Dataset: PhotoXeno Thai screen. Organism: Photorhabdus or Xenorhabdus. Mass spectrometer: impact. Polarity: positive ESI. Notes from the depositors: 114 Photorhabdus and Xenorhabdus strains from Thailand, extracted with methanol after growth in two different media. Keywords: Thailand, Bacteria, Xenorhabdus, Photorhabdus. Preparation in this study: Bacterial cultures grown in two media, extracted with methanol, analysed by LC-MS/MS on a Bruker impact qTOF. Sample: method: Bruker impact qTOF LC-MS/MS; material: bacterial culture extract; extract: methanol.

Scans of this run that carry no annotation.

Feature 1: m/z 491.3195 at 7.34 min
MZ:
100.1109 101.1142 102.0664 112.0863 114.0903 120.0801 124.0800 128.1064 129.1082 133.0848 141.1129 142.0860 146.0937 156.1015 157.1052 177.1120 185.1645 199.1804 210.1489 213.1611 213.1964 224.1646 227.1762 241.1902 244.2131 255.2072 269.1864 279.1707 283.2014 340.2574 354.2748 355.2788 368.2898 371.3129 382.3058 481.3752
RelativeIntensity:
100.0 7.7 8.5 1.2 4.6 4.2 5.7 44.0 5.4 9.3 1.8 4.6 1.4 38.9 3.7 2.8 2.2 7.3 2.3 2.3 1.7 7.6 5.7 3.4 1.9 2.2 2.3 2.5 8.5 1.2 12.8 2.9 3.0 2.6 3.1 1.4

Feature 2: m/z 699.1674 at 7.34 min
MZ:
100.1121 102.0661 117.0903 124.0795 131.0687 133.0854 144.0763 146.0937 155.0984 166.0895 168.1064 175.0964 177.1118 188.1032 190.1203 199.1251 210.1157 210.1501 213.1603 221.1386 243.1520 254.1434 265.1635 306.7389 309.1909 326.2438 327.2481 340.2596 341.2627 439.3288 440.3297 453.3438 454.3492 541.8158 566.4293 567.4274
RelativeIntensity:
5.3 29.3 12.5 31.2 7.5 74.3 11.7 27.9 34.5 20.1 14.7 6.0 56.0 10.6 6.6 6.9 11.7 5.7 10.1 30.6 9.1 8.8 10.0 6.5 5.5 97.9 22.3 100.0 20.4 19.8 5.5 79.2 23.3 5.3 17.8 7.1

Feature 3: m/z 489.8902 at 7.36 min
MZ:
100.1110 101.1141 114.0906 124.0798 128.1064 129.1083 133.0854 142.0859 156.1015 157.1042 185.1643 199.1808 213.1603 224.1639 227.1754 239.1857 241.1915 255.2062 269.1872 283.2017 284.2048 304.7397 340.2594 341.2628 354.2749 355.2787 368.2910 369.2933 371.3137 376.8102 377.3116 382.3067 383.8190 431.8411 481.3725 489.8943
RelativeIntensity:
100.0 6.5 3.2 2.6 17.5 2.5 4.6 5.0 40.1 2.6 4.0 6.9 6.0 6.2 11.9 2.3 4.9 2.9 2.4 9.8 2.4 2.3 24.3 4.6 46.9 10.1 12.1 2.8 2.0 5.3 2.0 6.2 2.1 2.8 3.5 11.0

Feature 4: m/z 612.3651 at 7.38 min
MZ:
102.0663 124.0800 133.0852 144.0764 146.0931 155.0986 159.0920 166.0898 168.1070 177.1119 188.1030 190.1197 199.1253 221.1381 241.1184 243.1511 257.1281 265.1652 284.1396 285.1235 302.1495 303.1532 312.1345 313.1368 340.2597 341.2625 345.1719 373.1657 427.1981 453.3435 470.2194 498.2131 499.2158 585.2817 610.0067 610.3411
RelativeIntensity:
35.4 47.4 100.0 8.6 37.6 30.2 49.0 11.3 17.9 60.3 8.6 9.1 21.9 35.2 41.7 14.2 10.5 13.6 10.1 38.4 93.3 16.7 90.5 16.5 49.0 9.8 8.9 22.9 18.2 14.8 13.6 48.4 13.5 16.7 8.4 10.1

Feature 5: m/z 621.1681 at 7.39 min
MZ:
102.0663 111.0717 113.0588 115.0743 117.0904 124.0800 131.0704 133.0853 134.0894 144.0762 146.0934 155.0987 166.0902 168.1066 175.0963 177.1122 178.1150 188.1033 190.1205 199.1248 210.1164 212.1323 219.1209 221.1385 222.1414 229.8104 232.1291 235.7929 243.1509 254.1423 265.1646 279.8382 287.1760 299.7310 309.1907 353.2159
RelativeIntensity:
41.2 3.0 3.0 1.9 7.5 49.9 4.0 100.0 4.0 11.0 34.5 33.8 12.3 18.3 5.3 61.0 4.2 9.4 11.5 22.7 6.9 4.9 2.0 30.7 2.2 2.1 5.4 2.0 16.1 5.3 12.8 2.2 3.5 4.6 7.2 2.9

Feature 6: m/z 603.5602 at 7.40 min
MZ:
102.0662 117.0903 124.0801 129.1014 133.0855 144.0766 146.0934 155.0984 159.0915 166.0898 168.1065 177.1122 188.1040 190.1194 193.1104 199.1248 210.1171 221.1183 221.1384 232.1301 243.1516 243.1824 265.1658 276.1552 299.7309 302.1498 309.1895 312.1334 340.2591 341.2622 388.1639 498.2144 585.2847 598.4528 599.4550 600.4600
RelativeIntensity:
31.4 7.6 44.6 13.7 100.0 17.9 35.4 26.7 14.0 22.9 16.1 55.9 18.1 14.8 5.2 24.4 12.4 5.2 29.8 9.3 13.1 6.4 12.9 5.6 5.3 14.7 8.0 14.0 25.8 6.2 6.3 7.4 5.6 57.0 22.4 6.7

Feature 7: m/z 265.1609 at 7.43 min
MZ:
95.0851 96.0781 97.0655 100.0383 103.0539 107.0855 115.0536 116.0491 117.0546 118.0657 120.0797 121.0644 121.0998 122.1043 123.0568 123.1149 125.0338 129.1006 130.0864 134.9554 135.1156 137.0701 144.0432 147.1113 152.0669 165.1019 181.0956 181.1197 191.0860 192.0914 195.0755 203.0857 205.0875 220.0888 220.1143 236.0668
RelativeIntensity:
77.3 18.9 14.8 16.9 35.0 23.0 45.3 16.5 12.8 27.1 15.6 15.2 16.9 14.8 20.6 29.2 18.1 14.8 25.1 16.1 13.2 15.2 100.0 13.6 24.7 86.0 36.2 14.4 44.4 30.0 14.0 16.9 19.3 13.2 26.8 14.4

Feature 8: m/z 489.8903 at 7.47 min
MZ:
100.1109 101.1145 102.0663 114.0906 124.0799 128.1062 133.0856 142.0855 146.0932 155.0986 156.1015 157.1052 177.1115 199.1803 210.1486 213.1596 213.1957 224.1640 227.1754 228.1796 241.1912 255.2068 269.1854 283.2023 340.2592 341.2626 354.2747 355.2783 368.2910 369.2931 376.8099 377.3120 382.3061 385.3282 467.3586 489.8936
RelativeIntensity:
100.0 5.6 8.4 6.7 5.6 16.3 9.6 9.6 3.1 2.7 33.4 2.7 4.0 10.9 3.0 2.1 2.8 4.2 14.8 2.3 6.5 2.0 4.2 8.1 27.3 5.9 56.9 9.0 12.0 3.3 7.0 3.8 3.2 3.1 3.2 12.0

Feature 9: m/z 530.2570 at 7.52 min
MZ:
100.1106 101.1140 102.0665 103.0689 111.0713 114.0896 117.0902 120.0808 124.0799 128.1057 129.1017 130.0649 131.0702 133.0849 142.0856 144.0751 146.0938 155.0982 156.1015 166.0895 168.1074 177.1124 185.1643 199.1792 210.1483 213.1596 213.1955 221.1364 224.1660 227.1763 326.2438 340.2602 341.2619 354.2760 368.2912 467.3597
RelativeIntensity:
99.7 9.2 91.9 5.2 10.0 14.1 5.0 9.1 70.3 21.6 15.4 5.7 8.2 100.0 26.8 14.5 23.7 19.3 16.7 10.6 10.2 29.6 12.0 7.9 8.6 9.3 6.7 5.6 7.0 13.1 23.0 27.9 9.4 21.3 8.1 5.7

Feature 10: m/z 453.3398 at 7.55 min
MZ:
100.0745 100.1110 101.1137 114.0905 128.1053 129.1023 142.0860 163.0866 166.0867 181.1087 185.1647 196.1330 197.1354 199.1805 200.1843 210.1485 211.1519 213.1603 214.1632 227.1753 228.1785 241.1898 284.2584 326.2444 340.2595 341.2622 342.2650 453.3430
RelativeIntensity:
1.3 100.0 5.0 6.7 2.5 3.6 3.5 1.4 1.3 1.6 10.6 27.8 3.6 10.8 2.4 44.5 4.8 10.6 1.4 10.8 1.4 3.4 1.2 1.1 55.1 9.9 1.3 30.7

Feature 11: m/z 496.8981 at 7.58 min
MZ:
100.1110 101.1144 102.0663 114.0910 124.0806 128.1062 133.0852 141.1138 142.0857 156.1014 157.1053 199.1807 200.1830 213.1968 224.1647 227.1752 228.1783 241.1911 255.2073 258.2279 269.1875 283.2019 284.2062 320.2675 354.2751 355.2784 356.2810 368.2905 369.2938 376.8113 382.3066 383.8183 384.3195 385.3284 481.3734 496.9020
RelativeIntensity:
100.0 6.4 2.0 1.9 2.2 20.3 4.1 1.2 2.4 35.7 3.1 10.7 1.5 3.6 5.5 13.6 1.7 6.8 2.0 2.2 1.1 9.9 1.9 1.3 67.5 11.6 1.3 10.6 2.5 2.1 5.3 6.7 3.5 2.7 3.1 12.9

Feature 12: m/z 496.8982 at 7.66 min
MZ:
100.1110 101.1144 102.0667 124.0803 128.1063 133.0859 141.1137 142.0858 146.0929 155.0983 156.1014 157.1040 177.1111 199.1804 213.1957 224.1645 227.1752 241.1918 242.1965 255.2070 258.2289 283.2016 354.2749 355.2784 356.2826 368.2910 369.2940 376.8099 382.3066 383.8159 384.3182 385.3277 481.3767 482.3767 495.3895 496.9022
RelativeIntensity:
100.0 6.5 5.7 5.8 15.5 10.6 2.1 2.0 2.2 2.4 30.0 2.6 3.9 10.5 6.4 4.7 10.1 8.7 1.9 2.1 1.8 7.5 55.8 8.8 1.7 19.5 3.9 2.3 5.5 5.7 2.7 3.3 3.5 1.6 1.8 10.6

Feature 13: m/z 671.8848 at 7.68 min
MZ:
102.0666 117.0905 124.0799 131.0690 133.0853 144.0765 146.0931 155.0988 166.0893 168.1060 177.1123 187.1061 188.1040 190.1192 199.1247 210.1159 221.1387 225.1236 243.1341 265.1650 300.7377 309.1901 314.2075 326.2443 328.2234 329.1823 340.2600 341.2643 342.2020 343.2052 453.3438 455.2872 456.2905 460.2240 568.3699 671.8862
RelativeIntensity:
42.6 15.2 55.7 12.0 100.0 17.8 44.5 34.3 15.6 15.7 75.8 12.8 13.4 10.6 27.0 17.8 44.7 22.4 18.3 12.3 18.7 10.2 19.1 16.7 15.1 22.4 41.5 10.6 75.3 10.8 67.6 60.4 16.9 12.4 24.5 25.7

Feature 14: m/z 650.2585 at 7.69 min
MZ:
102.0664 104.0518 124.0801 129.1012 130.0645 132.0648 133.0853 144.0771 146.0931 155.0987 159.0922 166.0900 170.0604 170.0834 174.0917 177.1118 188.1040 202.0861 257.1284 273.1234 290.1323 298.2126 299.2162 301.1187 302.1211 305.1324 306.1346 318.1440 333.1306 388.1628 411.2980 412.2983 491.2121 519.2070 622.2672 650.2634
RelativeIntensity:
66.0 58.4 56.2 11.3 11.4 43.1 100.0 36.4 24.6 13.9 77.8 21.8 12.9 11.8 19.7 48.5 15.9 21.6 20.3 14.5 17.0 22.9 20.4 82.1 16.4 56.9 11.2 52.0 62.6 17.0 12.8 20.1 16.0 16.1 11.6 18.7

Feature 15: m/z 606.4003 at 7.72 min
MZ:
100.1110 101.1139 102.0664 114.0904 115.0936 118.0677 119.0711 120.0634 124.0797 133.0855 142.0857 143.0891 146.0935 155.0989 159.0919 177.1122 196.1332 210.1489 217.1369 218.1403 227.1755 231.1526 245.0925 245.1315 255.1705 256.1727 259.1472 260.1501 358.2163 372.2313 373.2343 374.2335 391.1765 485.3153 486.3184 487.3161
RelativeIntensity:
40.5 2.5 8.2 63.7 3.9 28.0 1.7 1.9 7.5 12.0 100.0 7.7 3.1 2.1 14.2 4.6 6.2 5.8 14.5 1.8 1.8 13.0 4.1 9.7 18.0 2.3 19.7 2.6 2.4 93.7 17.9 4.1 3.0 28.4 7.8 1.7

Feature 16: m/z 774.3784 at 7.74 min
MZ:
102.0667 124.0801 130.0644 133.0853 144.0761 146.0938 159.0918 166.0901 173.1283 177.1120 188.1022 201.1236 221.1382 253.0969 263.1427 270.1235 275.1056 284.1387 288.1342 312.1347 314.2061 369.1937 387.2032 388.1902 395.1715 413.1826 414.1847 431.1924 463.2567 494.2389 512.2505 513.2554 530.2610 649.3356 756.3723 774.3837
RelativeIntensity:
45.6 53.3 43.9 99.5 28.0 21.4 100.0 15.5 13.3 41.0 22.0 32.2 13.8 16.1 84.7 35.1 24.5 22.2 17.4 76.8 22.8 32.5 14.0 37.1 56.4 57.9 14.0 14.5 27.7 28.2 48.3 15.1 14.7 19.9 15.1 27.0

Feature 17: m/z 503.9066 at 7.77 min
MZ:
100.1109 101.1142 128.1063 129.1077 133.0857 141.1125 156.1015 157.1051 213.1960 214.2004 224.1643 241.1910 242.1942 255.2072 258.2287 283.2017 284.2042 320.2685 368.2909 369.2937 370.2954 382.3068 383.8175 384.3185 385.3285 495.3908 503.9096
RelativeIntensity:
100.0 6.7 15.4 1.2 1.6 1.1 29.2 2.8 11.2 1.4 4.7 14.4 2.5 1.7 1.2 8.2 1.6 1.0 62.5 13.9 1.5 5.3 7.6 3.1 3.2 2.8 14.3

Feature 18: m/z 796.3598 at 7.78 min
MZ:
100.1110 102.0660 111.0724 113.0594 115.0759 117.0899 124.0798 129.1022 131.0688 133.0854 134.0881 144.0761 146.0936 155.0988 159.0954 166.0911 168.1085 177.1123 188.1028 190.1190 191.7679 196.1324 199.1258 210.1148 221.1162 221.1383 232.1286 235.7927 245.1366 312.2276 326.2427 411.2735 439.3294 665.3290 794.4008 796.3644
RelativeIntensity:
5.9 31.4 10.7 4.8 6.9 15.8 33.3 4.3 5.7 100.0 5.8 21.0 23.4 8.8 4.5 20.3 12.4 34.1 11.8 7.8 4.8 8.3 4.7 10.3 4.0 10.9 9.3 7.1 4.7 7.3 7.1 9.7 5.0 3.7 13.5 28.4

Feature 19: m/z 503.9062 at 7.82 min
MZ:
100.1110 101.1146 102.0665 124.0798 128.1061 129.1081 131.0698 133.0856 141.1125 146.0932 147.1112 155.0984 156.1015 157.1053 166.0902 168.1062 177.1117 213.1961 221.1379 224.1650 241.1907 242.1950 255.2090 283.2018 284.2068 320.2666 368.2905 369.2938 370.2947 382.3065 383.3114 383.8174 384.3209 385.3284 495.3880 503.9095
RelativeIntensity:
100.0 6.4 7.0 6.8 13.8 1.3 1.1 8.0 1.8 3.7 1.9 2.0 28.7 2.8 1.9 1.3 4.2 12.0 1.7 4.6 16.2 3.0 1.8 7.8 1.4 1.9 58.5 14.4 1.6 5.3 1.6 9.4 2.7 2.2 3.0 14.6

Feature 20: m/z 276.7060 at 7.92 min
MZ:
95.0842 105.0340 109.1001 114.0907 129.1015 142.0862 150.1292 154.1220 164.1270 179.0831 182.1197 185.1644 186.1661 190.0768 191.0858 192.0937 196.1320 202.0766 203.0859 204.0900 205.1003 207.0794 207.1740 208.0870 209.0923 213.1603 214.1607 218.1641 219.0795 220.0885 220.1684 235.1125 236.0842 237.0862 251.1083 263.1061
RelativeIntensity:
2.4 2.8 5.5 44.0 4.3 11.5 79.6 2.8 7.1 2.7 4.5 40.5 6.6 3.7 8.4 33.9 28.4 6.6 9.8 3.9 13.5 2.8 2.1 16.2 7.8 30.4 6.9 2.4 7.6 100.0 8.7 11.2 25.0 3.9 4.9 3.6

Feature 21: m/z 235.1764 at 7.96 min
MZ:
96.0444 99.9843 104.0518 105.0686 106.0767 112.9525 114.0890 117.0730 117.9968 121.0297 121.0633 123.1198 126.9658 129.0589 129.1137 132.0536 139.0848 142.0407 145.0361 152.9417 155.0610 165.0713 166.0692 176.0349 178.0743 178.9999 179.0851 183.9129 189.9844 191.0832 196.1458 203.0842 204.0879 207.0804 208.0880 221.0569
RelativeIntensity:
13.5 7.6 6.5 22.9 8.2 8.8 13.5 7.3 9.1 11.1 8.8 12.9 12.0 6.7 7.6 11.1 34.0 7.0 10.3 6.7 7.0 14.7 13.2 7.3 11.4 7.6 10.0 8.8 6.7 17.6 8.2 17.9 10.3 100.0 55.1 9.1

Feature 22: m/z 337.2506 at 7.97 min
MZ:
100.0756 100.1107 105.0691 106.0725 114.0907 122.0955 142.0855 150.1291 164.1271 182.1175 185.1649 186.1678 196.1331 197.1366 199.1820 206.1705 213.1593 214.1627 220.1677 221.1706 227.1751 235.1804 236.1835 255.1703 276.7097 277.2113 277.7140 326.2439 327.2469 328.2498
RelativeIntensity:
1.5 3.9 11.1 1.1 9.3 6.2 5.4 43.6 6.2 1.3 21.1 2.6 31.4 2.4 1.1 1.8 27.1 3.2 76.6 3.5 3.4 25.0 4.2 1.1 19.4 6.0 1.7 100.0 17.8 2.0

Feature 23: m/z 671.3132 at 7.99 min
MZ:
100.1110 114.0905 142.0858 159.0916 185.1646 186.1679 196.1331 197.1363 213.1596 214.1629 227.1754 285.1235 326.2435 327.2469 328.2489 370.1762 439.3275 440.3306 441.3336 552.4110 553.4146
RelativeIntensity:
2.6 2.1 4.3 3.5 9.2 1.1 15.1 1.6 18.7 2.0 2.4 1.1 100.0 16.4 1.6 1.4 43.0 9.6 1.2 10.9 3.0

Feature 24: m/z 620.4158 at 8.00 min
MZ:
100.1108 102.0666 113.0586 114.0905 115.0742 115.0939 117.0898 118.0674 124.0797 128.1064 131.0694 133.0851 134.0896 142.0856 143.0896 144.0767 146.0931 155.0983 156.1014 166.0898 168.1064 177.1121 188.1031 199.1252 210.1157 210.1490 221.1380 231.1529 232.1288 259.1475 269.1858 372.2307 386.2469 387.2513 499.3311 500.3329
RelativeIntensity:
18.8 56.7 3.7 64.6 3.2 3.2 10.6 11.5 51.0 25.8 4.7 71.3 3.8 100.0 7.0 12.1 25.4 13.1 32.9 11.0 6.8 26.7 6.7 3.0 3.4 8.6 4.4 7.0 3.4 14.8 18.9 6.9 39.4 9.2 15.4 4.9

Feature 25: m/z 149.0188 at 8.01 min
MZ:
95.0480 95.9906 96.0446 101.9976 103.0537 103.0969 103.9334 104.0086 104.0632 105.0411 108.0429 111.0449 117.0555 118.0640 118.9270 119.0046 121.0279 121.0772 122.0357 123.0907 123.9161 124.0473 124.1097 131.0483 131.9623 134.0035 134.9212 141.9878
RelativeIntensity:
2.0 5.7 3.5 3.7 26.2 2.0 3.0 3.9 6.6 2.6 2.8 11.6 8.7 13.5 4.2 3.3 100.0 7.9 9.6 5.0 2.0 3.0 3.7 7.0 3.3 3.3 2.6 2.2

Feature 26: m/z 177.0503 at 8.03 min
MZ:
99.9971 101.0020 102.9932 103.0527 105.0445 106.9981 111.0430 117.0685 118.0705 120.0169 121.0280 122.0308 122.0429 126.0487 126.9600 128.0646 130.0081 131.0650 131.0802 136.1117 149.0227 150.0260 151.0263 155.0592 165.0711 166.0740
RelativeIntensity:
1.2 2.2 1.9 5.6 1.1 1.0 3.9 3.7 1.2 1.0 59.3 4.3 3.2 1.2 1.2 1.6 1.0 1.0 1.0 1.2 100.0 10.0 2.2 1.9 1.8 1.4

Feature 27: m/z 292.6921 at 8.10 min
MZ:
100.1109 107.0476 109.1015 114.0902 115.0533 121.0278 121.1003 129.1022 131.0484 142.0408 144.0622 144.0804 165.0701 178.0774 185.0609 185.1069 191.0886 193.1022 198.2200 203.0841 207.0815 208.0883 209.0945 213.1015 218.0741 219.0808 220.0855 221.0953 223.1145 235.0766 236.0832 237.0863 247.0749 251.1062 279.1007 291.1491
RelativeIntensity:
2.7 5.1 2.0 1.3 5.8 3.2 1.3 2.6 2.8 6.2 1.2 1.9 1.4 2.3 1.9 4.3 1.6 2.3 1.8 5.6 3.4 43.7 1.9 3.8 2.8 10.4 4.2 11.0 2.0 1.3 100.0 4.1 2.5 23.8 7.1 7.4

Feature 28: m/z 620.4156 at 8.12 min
MZ:
100.1110 102.0663 111.0716 114.0904 117.0900 118.0674 120.0798 124.0798 133.0855 142.0856 143.0896 144.0762 146.0930 155.0990 166.0899 168.1062 177.1117 199.1803 200.1835 221.1387 227.1752 228.1785 231.1523 233.1641 245.1859 255.1705 259.1476 261.1601 372.2314 373.2363 374.2437 375.2480 392.2545 487.3295 499.3306 618.4210
RelativeIntensity:
16.8 72.0 6.7 40.6 6.6 13.5 56.6 56.2 100.0 61.3 7.1 13.6 29.3 12.4 12.4 9.8 36.5 56.2 8.5 7.3 99.2 12.1 7.1 41.1 30.5 8.7 13.8 34.0 49.2 10.8 44.1 10.9 14.8 8.9 15.6 25.1

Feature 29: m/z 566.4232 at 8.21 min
MZ:
99.0792 100.1110 102.0663 111.0717 114.0902 115.0742 117.0907 124.0800 129.1023 131.0700 133.0853 134.0886 142.0862 144.0767 146.0927 155.0986 156.1015 159.0924 166.0899 168.1066 177.1118 185.1658 188.1032 196.1335 210.1485 211.1520 213.1594 221.1380 227.1760 241.1918 326.2439 327.2466 340.2595 341.2620 453.3439 566.4270
RelativeIntensity:
4.7 7.9 80.7 5.3 5.3 8.1 8.4 75.5 6.8 5.4 100.0 5.3 10.6 10.2 28.3 16.3 5.9 10.2 7.8 15.2 29.2 8.9 4.8 20.0 52.2 5.4 10.8 5.5 4.6 4.8 44.6 7.9 25.7 5.0 18.3 22.2

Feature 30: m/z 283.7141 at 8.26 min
MZ:
100.1108 104.0487 114.0910 115.0529 117.0688 118.0665 142.0630 146.0604 150.1294 174.0548 175.0576 185.1646 188.0701 189.0788 190.0816 191.0829 192.0934 193.0968 202.0777 203.0852 204.0931 205.1017 206.1035 213.1579 220.0884 220.1120 221.0930 221.1148 230.0963 231.0812 235.1118 248.1070 249.1103 250.1139 280.1333 281.1370
RelativeIntensity:
21.8 11.1 6.3 5.7 22.2 5.7 2.6 5.7 10.1 38.5 4.5 4.3 4.5 51.1 10.1 3.4 13.1 4.9 4.4 16.9 8.2 15.6 3.2 4.6 59.7 46.3 8.9 8.9 7.9 4.8 7.4 100.0 28.1 4.2 36.5 12.5
